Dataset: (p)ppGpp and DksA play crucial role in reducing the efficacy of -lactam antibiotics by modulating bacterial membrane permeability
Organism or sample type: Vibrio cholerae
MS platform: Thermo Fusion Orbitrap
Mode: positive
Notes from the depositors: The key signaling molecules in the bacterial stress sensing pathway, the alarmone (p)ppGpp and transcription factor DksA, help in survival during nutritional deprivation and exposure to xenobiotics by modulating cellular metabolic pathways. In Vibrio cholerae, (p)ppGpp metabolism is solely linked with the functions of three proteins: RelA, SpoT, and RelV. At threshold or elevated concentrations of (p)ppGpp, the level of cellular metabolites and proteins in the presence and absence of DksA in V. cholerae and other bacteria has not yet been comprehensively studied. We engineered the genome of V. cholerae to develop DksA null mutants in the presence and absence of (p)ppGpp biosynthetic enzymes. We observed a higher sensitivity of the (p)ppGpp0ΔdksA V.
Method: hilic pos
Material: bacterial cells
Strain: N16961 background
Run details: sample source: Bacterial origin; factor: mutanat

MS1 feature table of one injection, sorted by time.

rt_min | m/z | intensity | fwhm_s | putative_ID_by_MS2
7.13 | 332.8944 | 9.3e6 | 9 |
7.13 | 176.8754 | 3.9e6 | 9 |
7.13 | 430.8713 | 2.3e6 | 7 |
7.13 | 290.8837 | 1.5e6 | 9 |
7.13 | 528.8482 | 1.3e6 | 7 |
7.13 | 318.8786 | 1.1e6 | 9 |
7.13 | 372.8294 | 9.9e5 | 9 |
7.13 | 94.9298 | 9.3e5 | 11 |
7.13 | 626.8251 | 6.3e5 | 7 |
7.13 | 530.8459 | 5.4e5 | 5 |
7.13 | 470.8063 | 5.3e5 | 9 |
7.13 | 220.9016 | 5.2e5 | 9 |
7.13 | 122.9246 | 3.6e5 | 9 |
7.13 | 628.8045 | 3.0e5 | 7 |
7.13 | 336.8905 | 2.9e5 | 9 |
7.13 | 628.8233 | 2.8e5 | 7 |
7.13 | 330.8188 | 2.6e5 | 7 |
7.13 | 416.8555 | 2.6e5 | 5 |
7.13 | 568.7833 | 2.3e5 | 7 |
7.13 | 530.8280 | 2.2e5 | 9 |
7.13 | 472.8043 | 2.2e5 | 7 |
7.13 | 486.8376 | 1.9e5 | 9 |
7.13 | 724.8022 | 1.9e5 | 7 |
7.13 | 630.7838 | 1.9e5 | 9 |
7.13 | 238.9134 | 1.9e5 | 9 |
7.13 | 192.9066 | 1.7e5 | 9 |
7.13 | 96.9279 | 1.5e5 | 11 |
7.13 | 308.8498 | 1.5e5 | 9 |
7.13 | 334.8736 | 1.5e5 | 9 |
7.13 | 668.7396 | 1.5e5 | 7 |
7.13 | 222.8996 | 1.3e5 | 9 |
7.13 | 299.1983 | 1.3e5 | 14 |
7.13 | 276.8680 | 1.1e5 | 7 |
7.13 | 434.8673 | 1.1e5 | 5 |
7.13 | 570.7816 | 1.0e5 | 7 |
7.13 | 532.8253 | 1.0e5 | 7 |
7.13 | 670.7377 | 8.6e4 | 7 |
7.13 | 670.7188 | 7.9e4 | 7 |
7.13 | 488.8358 | 7.2e4 | 7 |
7.16 | 316.9204 | 1.7e6 | 7 |
7.16 | 414.8973 | 7.1e5 | 7 |
7.16 | 274.9097 | 3.6e5 | 5 |
7.16 | 512.8743 | 2.8e5 | 7 |
7.16 | 356.8554 | 2.4e5 | 5 |
7.16 | 454.8323 | 1.7e5 | 5 |
7.16 | 610.8513 | 1.1e5 | 7 |
7.16 | 650.7865 | 9.6e4 | 5 |
7.16 | 514.8722 | 9.3e4 | 5 |
7.16 | 400.8817 | 7.7e4 | 5 |
7.19 | 218.9433 | 2.9e6 | 5 |
7.19 | 160.9014 | 1.2e6 | 5 |
7.19 | 144.9275 | 1.1e6 | 5 |
7.19 | 398.9237 | 6.0e5 | 10 |
7.19 | 120.9663 | 5.4e5 | 7 |
7.19 | 78.9558 | 2.2e5 | 11 |
7.19 | 162.8995 | 1.6e5 | 5 |
7.19 | 204.9276 | 8.4e4 | 7 |
7.22 | 284.9725 | 4.3e6 | 7 |
7.22 | 366.9755 | 2.0e6 | 7 |
7.22 | 202.9694 | 1.9e6 | 7 |
7.22 | 308.9336 | 6.8e5 | 5 |
7.22 | 390.9366 | 4.2e5 | 5 |
7.22 | 270.9567 | 3.7e5 | 5 |
7.22 | 554.9428 | 3.3e5 | 5 |
7.22 | 472.9397 | 2.9e5 | 5 |
7.22 | 636.9458 | 2.5e5 | 5 |
7.22 | 546.9556 | 1.8e5 | 7 |
7.22 | 352.9598 | 1.6e5 | 5 |
7.22 | 434.9629 | 1.0e5 | 7 |
7.22 | 532.9611 | 8.4e4 | 5 |
7.22 | 168.9460 | 7.9e4 | 7 |
7.25 | 250.9491 | 6.3e5 | 12 |
7.25 | 332.9522 | 4.3e5 | 14 |
7.25 | 376.9421 | 1.6e5 | 12 |
7.25 | 210.9566 | 1.0e5 | 10 |
7.25 | 728.9155 | 7.7e4 | 9 |
7.25 | 268.9155 | 7.6e4 | 9 |
7.25 | 615.9122 | 7.5e4 | 7 |
7.28 | 128.9536 | 3.1e6 | 23 |
7.28 | 644.9330 | 4.3e5 | 19 |
7.28 | 808.9393 | 4.0e5 | 19 |
7.28 | 726.9361 | 3.8e5 | 19 |
7.28 | 562.9300 | 3.7e5 | 12 |
7.28 | 480.9269 | 3.3e5 | 14 |
7.28 | 496.9583 | 3.2e5 | 19 |
7.28 | 509.9480 | 3.1e5 | 17 |
7.28 | 550.9494 | 3.0e5 | 17 |
7.28 | 632.9523 | 2.8e5 | 17 |
7.28 | 591.9511 | 2.7e5 | 17 |
7.28 | 540.9481 | 2.2e5 | 12 |
7.28 | 578.9614 | 2.2e5 | 19 |
7.28 | 622.9513 | 2.1e5 | 19 |
7.28 | 414.9553 | 2.0e5 | 19 |
7.28 | 685.9345 | 1.7e5 | 10 |
7.28 | 603.9317 | 1.6e5 | 10 |
7.28 | 704.9543 | 1.5e5 | 19 |
7.28 | 458.9450 | 1.5e5 | 12 |
7.28 | 521.9287 | 1.2e5 | 9 |
7.28 | 518.9662 | 1.2e5 | 12 |
7.28 | 767.9377 | 1.1e5 | 10 |
7.28 | 660.9646 | 9.7e4 | 19 |
7.28 | 514.9246 | 8.7e4 | 12 |
7.28 | 674.4560 | 8.6e4 | 16 |
7.28 | 738.9165 | 8.5e4 | 9 |
7.28 | 350.9185 | 8.2e4 | 19 |
7.28 | 748.9488 | 8.1e4 | 10 |
7.28 | 972.9458 | 8.0e4 | 16 |
7.28 | 779.9187 | 7.9e4 | 7 |
7.28 | 596.9273 | 7.7e4 | 17 |
7.28 | 760.9327 | 7.5e4 | 17 |
7.28 | 80.9480 | 7.4e4 | 14 |
7.28 | 697.9154 | 7.2e4 | 9 |
7.31 | 226.9879 | 3.4e6 | 21 |
7.31 | 673.9539 | 3.0e5 | 14 |
7.31 | 714.9557 | 2.9e5 | 16 |
7.31 | 244.9540 | 2.8e5 | 21 |
7.31 | 755.9571 | 2.2e5 | 17 |
7.31 | 524.9532 | 2.1e5 | 17 |
7.31 | 796.9585 | 2.0e5 | 16 |
7.31 | 890.9426 | 1.8e5 | 17 |
7.31 | 442.9503 | 1.8e5 | 19 |
7.31 | 837.9602 | 1.6e5 | 16 |
7.31 | 572.9647 | 1.5e5 | 17 |
7.31 | 468.9464 | 1.5e5 | 14 |
7.31 | 390.9940 | 1.4e5 | 19 |
7.31 | 408.9602 | 1.4e5 | 19 |
7.31 | 878.9619 | 1.4e5 | 16 |
7.31 | 212.9723 | 1.3e5 | 19 |
7.31 | 144.9849 | 1.3e5 | 21 |
7.31 | 786.9574 | 1.3e5 | 19 |
7.31 | 326.9571 | 1.3e5 | 19 |
7.31 | 613.9641 | 1.2e5 | 16 |
7.31 | 849.9408 | 1.1e5 | 10 |
7.31 | 715.4576 | 1.0e5 | 16 |
7.31 | 246.9511 | 9.2e4 | 19 |
7.31 | 756.4592 | 9.1e4 | 16 |
7.31 | 551.4511 | 8.9e4 | 16 |
7.31 | 950.9640 | 8.2e4 | 17 |
7.31 | 960.9650 | 7.7e4 | 14 |
7.31 | 510.4498 | 7.7e4 | 17 |
7.31 | 678.9300 | 7.5e4 | 17 |
7.31 | 633.4545 | 7.4e4 | 16 |
7.31 | 592.4526 | 7.4e4 | 17 |
7.33 | 292.9597 | 3.9e6 | 19 |
7.33 | 374.9628 | 2.9e6 | 19 |
7.33 | 456.9658 | 2.3e6 | 19 |
7.33 | 172.9798 | 5.1e5 | 17 |
7.33 | 539.4706 | 2.1e5 | 17 |
7.33 | 90.9768 | 2.0e5 | 21 |
7.33 | 654.9672 | 1.6e5 | 17 |
7.33 | 278.9441 | 1.6e5 | 19 |
7.33 | 360.9470 | 1.6e5 | 19 |
7.33 | 785.4797 | 1.6e5 | 12 |
7.33 | 490.9626 | 1.4e5 | 17 |
7.33 | 531.9610 | 1.3e5 | 16 |
7.33 | 695.9671 | 1.3e5 | 14 |
7.33 | 818.9729 | 1.1e5 | 16 |
7.33 | 859.9734 | 8.5e4 | 14 |
7.33 | 777.9704 | 8.2e4 | 16 |
7.33 | 704.9792 | 8.0e4 | 17 |
7.36 | 186.9955 | 2.3e7 | 19 |
7.36 | 104.9924 | 1.4e7 | 21 |
7.36 | 538.9689 | 3.3e6 | 19 |
7.36 | 254.9829 | 3.2e6 | 17 |
7.36 | 620.9718 | 2.7e6 | 17 |
7.36 | 702.9747 | 2.1e6 | 16 |
7.36 | 784.9778 | 1.6e6 | 16 |
7.36 | 418.9890 | 1.3e6 | 16 |
7.36 | 336.9859 | 1.3e6 | 17 |
7.36 | 500.9920 | 1.1e6 | 16 |
7.36 | 582.9951 | 8.0e5 | 16 |
7.36 | 579.9705 | 7.1e5 | 16 |
7.36 | 664.9981 | 6.9e5 | 16 |
7.36 | 497.9675 | 6.9e5 | 17 |
7.36 | 516.9869 | 5.4e5 | 19 |
7.36 | 661.9734 | 5.2e5 | 16 |
7.36 | 743.9766 | 4.2e5 | 16 |
7.36 | 485.9867 | 4.2e5 | 14 |
7.36 | 560.9820 | 3.0e5 | 16 |
7.36 | 825.9797 | 3.0e5 | 16 |
7.36 | 472.9971 | 2.5e5 | 19 |
7.36 | 606.9563 | 2.4e5 | 17 |
7.36 | 642.9848 | 2.2e5 | 16 |
7.36 | 688.9594 | 2.1e5 | 17 |
7.36 | 580.4722 | 1.9e5 | 17 |
7.36 | 703.4767 | 1.9e5 | 16 |
7.36 | 724.9882 | 1.9e5 | 14 |
7.36 | 621.4737 | 1.9e5 | 16 |
7.36 | 907.9829 | 1.8e5 | 12 |
7.36 | 770.9624 | 1.7e5 | 17 |
7.36 | 498.4690 | 1.6e5 | 17 |
7.36 | 736.9700 | 1.5e5 | 16 |
7.36 | 826.4812 | 1.2e5 | 12 |
7.36 | 852.9655 | 1.2e5 | 17 |
7.36 | 919.9636 | 1.0e5 | 16 |
7.36 | 888.9941 | 9.6e4 | 12 |
7.36 | 240.9672 | 9.4e4 | 17 |
7.36 | 561.4835 | 9.0e4 | 12 |
7.36 | 269.0533 | 8.3e4 | 16 |
7.36 | 520.4823 | 7.6e4 | 14 |
7.36 | 643.4867 | 7.3e4 | 14 |
7.36 | 929.9962 | 7.3e4 | 10 |
7.39 | 268.9986 | 4.3e7 | 19 |
7.39 | 519.9804 | 2.5e5 | 16 |
7.39 | 773.4992 | 2.2e5 | 12 |
7.39 | 744.4781 | 1.6e5 | 16 |
7.39 | 713.0077 | 1.6e5 | 10 |
7.39 | 806.9912 | 1.3e5 | 12 |
7.39 | 867.4827 | 9.7e4 | 12 |
7.39 | 270.1746 | 8.6e4 | 9 |
7.39 | 267.8303 | 8.3e4 | 9 |
7.39 | 934.9690 | 7.2e4 | 17 |
7.42 | 351.0017 | 2.1e7 | 16 |
7.42 | 433.0048 | 1.9e7 | 16 |
7.42 | 515.0079 | 1.4e7 | 16 |
7.42 | 597.0109 | 9.5e6 | 14 |
7.42 | 679.0137 | 7.0e6 | 14 |
7.42 | 761.0166 | 4.5e6 | 12 |
7.42 | 843.0196 | 2.7e6 | 12 |
7.42 | 567.9897 | 2.1e6 | 14 |
7.42 | 526.9882 | 2.1e6 | 14 |
7.42 | 925.0231 | 1.4e6 | 12 |
7.42 | 608.9912 | 1.4e6 | 14 |
7.42 | 649.9927 | 1.2e6 | 14 |
7.42 | 866.9811 | 1.0e6 | 16 |
7.42 | 690.9943 | 9.5e5 | 14 |
7.42 | 731.9959 | 7.5e5 | 14 |
7.42 | 568.4915 | 5.9e5 | 14 |
7.42 | 772.9975 | 5.7e5 | 12 |
7.42 | 948.9845 | 5.5e5 | 16 |
7.42 | 527.4899 | 5.3e5 | 14 |
7.42 | 720.0152 | 5.2e5 | 10 |
7.42 | 638.0122 | 4.9e5 | 12 |
7.42 | 747.0013 | 4.9e5 | 16 |
7.42 | 609.4930 | 4.3e5 | 14 |
7.42 | 813.9991 | 4.1e5 | 10 |
7.42 | 802.0184 | 3.7e5 | 9 |
7.42 | 650.4946 | 3.5e5 | 14 |
7.42 | 829.0042 | 3.3e5 | 14 |
7.42 | 691.4960 | 3.3e5 | 12 |
7.42 | 855.0006 | 2.9e5 | 10 |
7.42 | 732.4978 | 2.6e5 | 14 |
7.42 | 896.0023 | 2.5e5 | 10 |
7.42 | 601.9834 | 2.4e5 | 16 |
7.42 | 720.5170 | 2.3e5 | 9 |
7.42 | 683.9867 | 2.1e5 | 14 |
7.42 | 457.9691 | 2.0e5 | 19 |
7.42 | 814.5007 | 2.0e5 | 10 |
7.42 | 911.0077 | 1.8e5 | 14 |
7.42 | 761.5187 | 1.8e5 | 9 |
7.42 | 802.5201 | 1.8e5 | 9 |
7.42 | 283.2244 | 1.8e5 | 24 |
7.42 | 679.5156 | 1.7e5 | 10 |
7.42 | 638.5141 | 1.6e5 | 10 |
7.42 | 662.4753 | 1.6e5 | 16 |
7.42 | 937.0038 | 1.5e5 | 10 |
7.42 | 795.0108 | 1.4e5 | 9 |
7.42 | 672.0057 | 1.4e5 | 10 |
7.42 | 631.0045 | 1.3e5 | 10 |
7.42 | 855.5024 | 1.2e5 | 10 |
7.42 | 754.0093 | 1.2e5 | 10 |
7.42 | 978.0058 | 1.1e5 | 9 |
7.42 | 843.5216 | 1.1e5 | 10 |
7.42 | 847.9931 | 1.0e5 | 12 |
7.42 | 836.0123 | 1.0e5 | 12 |
7.42 | 966.0248 | 1.0e5 | 9 |
7.42 | 896.5041 | 9.8e4 | 9 |
7.42 | 486.4886 | 9.6e4 | 14 |
7.42 | 597.5125 | 9.3e4 | 10 |
7.42 | 884.5233 | 9.2e4 | 9 |
7.42 | 989.9860 | 7.6e4 | 10 |
7.42 | 937.5059 | 7.5e4 | 9 |
7.42 | 684.4883 | 7.3e4 | 12 |
7.42 | 602.4850 | 7.2e4 | 12 |
7.42 | 556.0096 | 7.2e4 | 10 |
7.45 | 621.9752 | 3.7e5 | 19 |
7.45 | 703.9783 | 3.7e5 | 16 |
7.45 | 297.2400 | 3.5e5 | 24 |
7.45 | 105.9957 | 3.1e5 | 21 |
7.45 | 575.9766 | 2.4e5 | 9 |
7.45 | 884.0220 | 2.1e5 | 9 |
7.45 | 188.9996 | 2.0e5 | 19 |
7.45 | 765.9896 | 1.7e5 | 12 |
7.45 | 616.9780 | 1.5e5 | 10 |
7.45 | 993.0106 | 1.4e5 | 16 |
7.45 | 501.9955 | 1.3e5 | 16 |
7.45 | 698.9812 | 1.3e5 | 7 |
7.45 | 908.4846 | 1.0e5 | 10 |
7.45 | 725.4896 | 7.9e4 | 12 |
7.45 | 780.9841 | 7.9e4 | 7 |
7.48 | 284.9725 | 2.8e6 | 9 |
7.48 | 448.9785 | 1.0e6 | 7 |
7.48 | 530.9815 | 6.5e5 | 9 |
7.48 | 612.9846 | 4.1e5 | 9 |
7.48 | 694.9879 | 2.9e5 | 7 |
7.48 | 534.9751 | 2.4e5 | 7 |
7.48 | 286.9705 | 1.9e5 | 9 |
7.48 | 546.9557 | 1.8e5 | 7 |
7.48 | 776.9911 | 1.7e5 | 7 |
7.48 | 636.9457 | 1.6e5 | 7 |
7.48 | 657.9796 | 1.5e5 | 9 |
7.48 | 718.9487 | 1.4e5 | 7 |
7.48 | 367.9787 | 1.2e5 | 7 |
7.48 | 587.9570 | 1.2e5 | 5 |
7.48 | 628.9590 | 1.2e5 | 5 |
7.48 | 710.9619 | 1.1e5 | 7 |
7.48 | 505.9545 | 1.1e5 | 5 |
7.48 | 751.9630 | 1.0e5 | 5 |
7.48 | 858.9943 | 9.3e4 | 7 |
7.48 | 669.9603 | 9.1e4 | 7 |
7.48 | 792.9643 | 8.9e4 | 7 |
7.48 | 576.4786 | 7.2e4 | 17 |
7.51 | 202.9693 | 9.3e5 | 9 |
7.51 | 308.9336 | 3.4e5 | 7 |
7.51 | 242.9618 | 3.2e5 | 9 |
7.51 | 316.9209 | 2.3e5 | 7 |
7.51 | 554.9427 | 2.3e5 | 7 |
7.51 | 390.9366 | 2.3e5 | 7 |
7.51 | 132.9050 | 2.1e5 | 7 |
7.51 | 472.9398 | 1.8e5 | 7 |
7.51 | 270.9567 | 1.6e5 | 9 |
7.51 | 120.9663 | 1.5e5 | 14 |
7.51 | 210.9566 | 1.4e5 | 7 |
7.51 | 300.9463 | 1.1e5 | 9 |
7.54 | 72.0810 | 4.0e5 | 124 |
7.54 | 234.9178 | 2.9e5 | 7 |
7.54 | 89.1075 | 2.8e5 | 142 |
7.54 | 168.9460 | 1.8e5 | 5 |
7.54 | 274.9103 | 1.7e5 | 5 |
7.54 | 266.9230 | 1.2e5 | 7 |
7.54 | 318.9001 | 8.2e4 | 5 |
7.54 | 292.8764 | 7.9e4 | 7 |
7.57 | 144.9276 | 5.5e5 | 12 |
7.57 | 218.9432 | 9.3e4 | 14 |
7.57 | 78.9558 | 8.1e4 | 19 |
7.57 | 184.9200 | 7.5e4 | 11 |
7.60 | 136.9402 | 8.5e4 | 34 |
7.68 | 160.9014 | 1.7e5 | 60 |
8.04 | 393.2861 | 9.7e4 | 294 |
8.51 | 147.1129 | 3.8e5 | 11 |
8.54 | 130.0863 | 1.2e5 | 12 |
8.54 | 102.0915 | 9.0e4 | 12 | C5H12NO+
8.60 | 175.1190 | 3.2e5 | 14 | Arginine, C6H14N4O2 [M+H]+
8.63 | 130.0976 | 1.4e5 | 16 | C5H12N3O+
9.96 | 193.1434 | 1.1e5 | 257 | C9H21O4+
10.14 | 121.0860 | 8.8e4 | 255 |
10.55 | 112.8958 | 1.4e5 | 234 |
10.82 | 157.1700 | 1.3e5 | 39 |
10.96 | 140.0020 | 7.2e4 | 207 |
10.99 | 176.8753 | 1.3e5 | 237 |
11.05 | 114.0915 | 5.7e5 | 257 | C6H12NO+
11.05 | 117.0911 | 7.9e4 | 257 |
11.67 | 140.0020 | 7.2e4 | 46 |
11.85 | 176.8753 | 1.4e5 | 563 |
14.72 | 140.0020 | 9.1e4 | 454 |
15.28 | 174.1601 | 1.7e5 | 247 | C8H20N3O+
17.97 | 464.1431 | 2.5e5 | 291 |
18.29 | 419.3157 | 1.1e5 | 736 | C26H43O4+
18.32 | 462.1469 | 1.2e6 | 293 |
18.32 | 445.1202 | 1.0e5 | 291 |
18.32 | 304.2483 | 9.1e4 | 339 | C16H30O4 [M+NH4]+
18.44 | 139.1118 | 9.3e4 | 321 | C9H15O+
18.98 | 122.0813 | 7.5e4 | 738 |
19.54 | 276.1959 | 9.3e4 | 14 |
19.60 | 526.4315 | 1.5e5 | 9 | C27H60NO8+
19.60 | 570.4577 | 1.5e5 | 9 | C29H64NO9+
19.60 | 614.4840 | 1.0e5 | 9 |
19.60 | 512.4159 | 8.3e4 | 9 |
19.60 | 468.3897 | 8.1e4 | 9 |
19.60 | 343.2956 | 8.0e4 | 9 | C19H39N2O3+
19.60 | 658.5101 | 7.9e4 | 7 |
19.60 | 556.4421 | 7.5e4 | 9 |
19.63 | 279.1591 | 3.4e5 | 11 |
19.63 | 482.4053 | 1.5e5 | 9 | C25H56NO7+
19.63 | 149.0234 | 1.3e5 | 11 | C8H5O3+
19.63 | 438.3790 | 1.2e5 | 11 |
19.63 | 317.1151 | 9.9e4 | 7 |
19.63 | 540.4471 | 8.0e4 | 11 |
19.63 | 496.4209 | 7.8e4 | 11 |
19.66 | 297.0583 | 3.9e5 | 9 |
19.66 | 116.0529 | 1.2e5 | 9 | C5H10NS+
19.69 | 391.2844 | 1.2e5 | 11 |
19.69 | 371.3157 | 1.2e5 | 14 | C22H43O4+
19.81 | 174.1602 | 3.6e5 | 176 |
19.93 | 680.4803 | 2.1e5 | 21 |
19.93 | 195.1856 | 7.2e4 | 12 |
19.95 | 532.4395 | 2.7e5 | 20 |
19.95 | 663.4538 | 8.4e4 | 20 |
19.98 | 553.3689 | 1.7e5 | 23 |
20.28 | 242.2844 | 1.3e6 | 9 | Tetrabutylammonium, C16H36N [M]+
20.87 | 130.1591 | 7.3e4 | 34 |
